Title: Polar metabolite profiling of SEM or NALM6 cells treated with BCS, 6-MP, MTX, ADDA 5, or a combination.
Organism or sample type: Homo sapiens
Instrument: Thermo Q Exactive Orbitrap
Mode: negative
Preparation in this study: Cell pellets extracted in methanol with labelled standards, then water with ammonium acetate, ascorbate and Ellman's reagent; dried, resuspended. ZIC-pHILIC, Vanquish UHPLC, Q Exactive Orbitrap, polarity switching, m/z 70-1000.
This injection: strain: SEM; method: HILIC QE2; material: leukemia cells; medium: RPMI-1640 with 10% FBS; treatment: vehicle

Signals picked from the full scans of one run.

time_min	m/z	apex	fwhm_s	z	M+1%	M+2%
9.44	432.061	7.1e5	12	-	-	-
9.44	72.993	6.9e5	7	-	-	-
9.44	242.068	6.5e5	8	1	4	-
9.44	339.057	5.6e5	34	-	-	-
9.44	151.052	4.9e5	7	-	-	-
9.44	114.972	4.6e5	10	-	-	-
9.44	391.089	4.4e5	22	-	-	-
9.44	333.068	3.5e5	4	-	-	-
9.44	397.111	3.2e5	25	-	-	-
9.44	437.021	3.0e5	18	-	-	-
9.44	535.027	3.0e5	19	-	-	-
9.44	318.048	2.5e5	6	-	-	-
9.46	570.999	7.3e5	5	-	-	-
9.46	364.992	4.9e5	6	1	28	13
9.46	260.993	3.5e5	6	-	-	-
9.46	276.988	3.3e5	6	-	-	-
9.46	539.026	1.4e5	6	-	-	-
9.46	128.008	5.2e5	12	-	-	-
9.46	351.042	4.1e5	4	-	-	-
9.46	360.094	3.8e5	4	-	-	-
9.46	227.068	3.0e5	4	-	-	-
9.46	342.059	2.8e5	16	-	-	-
9.49	337.089	1.5e6	13	1	7	-
9.49	175.053	1.3e6	7	-	-	-
9.49	254.992	7.0e5	7	-	-	-
9.49	201.041	6.1e5	7	-	-	-
9.49	373.028	5.8e5	3	-	-	-
9.49	327.035	5.8e5	10	-	-	-
9.49	337.080	4.1e5	4	-	-	-
9.49	349.042	3.6e5	6	-	-	-
9.49	431.097	3.3e5	4	-	-	-
9.49	293.071	2.9e5	4	-	-	-
9.49	465.072	2.9e5	4	-	-	-
9.49	322.050	2.9e5	12	-	-	-
9.49	303.467	2.7e5	4	-	-	-
9.49	293.176	2.3e5	4	-	-	-
9.49	551.071	2.3e5	7	-	-	-
9.49	476.052	2.2e5	13	-	-	-
9.50	255.063	1.4e6	11	1	14	-
9.50	392.065	3.3e5	9	-	-	-
